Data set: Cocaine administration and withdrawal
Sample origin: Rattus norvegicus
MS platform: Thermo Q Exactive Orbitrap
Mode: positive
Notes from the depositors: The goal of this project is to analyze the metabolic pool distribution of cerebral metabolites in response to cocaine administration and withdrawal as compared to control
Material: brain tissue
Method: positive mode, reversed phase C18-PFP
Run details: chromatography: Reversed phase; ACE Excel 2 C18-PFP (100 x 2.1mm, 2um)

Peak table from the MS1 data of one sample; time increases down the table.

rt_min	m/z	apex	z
2.87	651.4	8.2e4	-
2.87	677.4	6.4e4	-
2.87	890.2	5.1e4	-
2.87	867.6	4.5e4	-
2.87	606.1	4.5e4	1
2.87	862.3	4.5e4	-
2.87	305.4	3.9e4	1
2.88	314.2	6.8e4	-
2.88	633.1	6.8e4	-
2.88	456.7	6.5e4	-
2.88	829.4	6.2e4	-
2.88	608.1	4.7e4	-
2.88	95.5	4.6e4	-
2.88	512.3	4.5e4	-
2.88	617.9	3.8e4	-
2.88	735.2	3.7e4	-
2.88	235.3	3.6e4	-
2.88	682.0	3.5e4	-
2.88	677.9	3.4e4	-
2.88	570.7	1.4e5	1
2.88	760.5	1.1e5	-
2.88	594.0	9.8e4	-
2.88	595.0	6.5e4	-
2.88	625.4	6.0e4	-
2.88	721.2	5.9e4	-
2.88	791.0	5.2e4	-
2.88	628.0	4.8e4	-
2.88	598.7	4.0e4	-
2.88	638.7	3.8e4	1
2.88	971.2	3.6e4	-
2.88	885.2	3.5e4	-
2.88	633.5	3.4e4	-
2.88	537.9	3.3e4	-
2.89	669.7	1.2e5	-
2.89	808.6	1.0e5	1
2.89	670.4	6.8e4	-
2.89	547.2	6.8e4	-
2.89	662.1	5.4e4	-
2.89	839.0	4.4e4	-
2.89	974.6	4.1e4	-
2.89	798.2	4.0e4	-
2.89	600.8	3.8e4	-
2.89	644.9	3.5e4	-
2.89	637.4	3.4e4	-
2.89	844.0	3.1e4	-
2.89	817.0	3.1e4	-
2.90	529.1	1.3e5	-
2.90	468.6	1.2e5	-
2.90	642.8	9.8e4	-
2.90	500.7	8.4e4	1
2.90	833.8	5.4e4	-
2.90	603.4	4.1e4	-
2.90	992.1	4.0e4	-
2.90	831.7	8.1e4	-
2.90	695.3	7.0e4	1
2.90	373.2	5.8e4	-
2.90	835.2	5.7e4	1
2.90	649.0	3.3e4	-
2.90	979.9	3.1e4	-
2.91	656.4	1.2e5	-
2.91	823.2	1.0e5	1
2.91	768.6	8.4e4	-
2.91	807.5	8.3e4	-
2.91	615.1	8.2e4	-
2.91	841.3	5.5e4	-
2.91	931.7	5.2e4	1
2.91	687.3	4.9e4	-
2.91	722.7	4.5e4	-
2.91	828.9	4.4e4	-
2.91	998.9	4.3e4	1
2.91	874.7	4.1e4	-
2.91	907.9	3.4e4	-
2.91	869.2	3.3e4	-
2.91	694.2	3.3e4	-
2.91	833.6	3.1e4	-
2.92	486.5	1.2e5	-
2.92	822.5	8.7e4	-
2.92	892.2	8.4e4	1
2.92	881.5	7.0e4	-
2.92	494.1	5.2e4	-
2.92	842.5	4.8e4	-
2.92	894.9	3.7e4	-
2.92	946.3	3.4e4	-
2.92	787.9	3.3e4	-
2.92	441.8	1.3e5	-
2.92	859.4	1.3e5	-
2.92	953.4	1.2e5	1
2.92	567.2	1.2e5	-
2.92	490.7	1.1e5	-
2.92	300.3	8.6e4	-
2.92	617.2	8.2e4	-
2.92	891.4	7.8e4	-
2.92	865.4	7.7e4	-
2.92	411.7	5.1e4	-
2.92	996.8	5.0e4	-
2.92	453.9	4.4e4	-
2.92	926.8	4.1e4	-
2.92	470.7	3.9e4	-
2.92	903.6	3.7e4	-
2.92	275.9	3.3e4	-
2.92	963.0	3.0e4	-
2.93	440.8	1.2e5	-
2.93	438.8	1.0e5	-
2.93	827.8	8.2e4	-
2.93	866.7	6.9e4	-
2.93	864.6	6.2e4	-
2.93	966.1	5.9e4	-
2.93	909.0	5.8e4	-
2.93	851.0	5.1e4	-
2.93	716.8	5.0e4	1
2.93	662.6	4.9e4	-
2.93	727.8	4.4e4	-
2.93	774.0	4.0e4	-
2.93	906.4	3.1e4	-
2.94	749.4	1.1e5	-
2.94	647.6	1.0e5	-
2.94	866.3	8.0e4	-
2.94	935.5	6.6e4	-
2.94	689.4	6.5e4	-
2.94	690.4	5.7e4	-
2.94	984.8	5.5e4	-
2.94	142.2	5.0e4	-
2.94	981.5	4.9e4	-
2.94	657.1	4.9e4	-
2.94	708.5	4.5e4	-
2.94	937.8	4.2e4	-
2.94	842.1	4.1e4	-
2.94	940.5	4.0e4	-
2.94	862.9	4.0e4	-
2.94	791.9	3.9e4	-
2.94	658.0	3.9e4	-
2.94	980.1	3.8e4	-
2.94	832.9	3.7e4	-
2.94	785.3	3.7e4	-
2.94	727.2	1.3e5	-
2.94	748.3	9.8e4	-
2.94	663.5	7.3e4	-
2.94	740.2	6.5e4	-
2.94	529.4	6.5e4	-
2.94	664.7	5.7e4	-
2.94	307.3	4.6e4	-
2.94	923.6	4.4e4	-
2.94	943.2	4.2e4	-
2.94	772.3	4.0e4	-
2.94	830.4	3.8e4	-
2.94	903.0	3.6e4	-
2.94	587.4	3.2e4	-
2.95	648.6	1.4e5	-
2.95	752.5	1.3e5	1
2.95	883.3	1.2e5	1
2.95	704.2	1.1e5	1
2.95	588.0	9.7e4	-
2.95	613.1	8.6e4	-
2.95	712.8	7.5e4	-
2.95	652.7	7.2e4	-
2.95	938.5	7.0e4	-
2.95	715.2	6.5e4	-
2.95	994.6	5.8e4	-
2.95	671.8	5.4e4	-
2.95	680.6	5.0e4	-
2.95	762.5	4.9e4	-
2.95	893.7	4.8e4	-
2.95	415.3	4.3e4	-
2.95	596.7	4.3e4	-
2.95	502.4	4.2e4	-
2.95	945.8	3.8e4	-
2.95	263.2	3.6e4	-
2.95	714.1	3.6e4	-
2.95	233.2	3.3e4	-
2.95	970.7	3.2e4	-
2.95	951.8	3.2e4	-
2.95	613.7	1.3e5	1
2.95	705.6	9.3e4	-
2.95	588.3	7.7e4	-
2.95	890.5	7.4e4	-
2.95	905.3	6.5e4	-
2.95	341.4	6.2e4	1
2.95	930.6	6.2e4	-
2.95	691.1	5.8e4	-
2.95	888.0	5.3e4	1
2.95	602.9	5.1e4	-
2.95	941.3	4.9e4	1
2.95	976.2	4.5e4	-
2.95	906.9	4.5e4	-
2.95	934.6	4.5e4	-
2.95	210.0	4.0e4	-
2.95	861.6	3.9e4	-
2.95	520.0	3.9e4	-
2.95	738.8	3.8e4	-
2.95	936.9	3.8e4	-
2.95	956.0	3.3e4	-
2.95	868.2	3.3e4	-
2.95	869.8	3.3e4	-
2.95	929.3	3.1e4	-
2.96	917.5	1.3e5	-
2.96	918.4	1.2e5	-
2.96	798.2	9.0e4	-
2.96	845.7	8.5e4	1
2.96	640.2	8.2e4	-
2.96	706.7	8.1e4	-
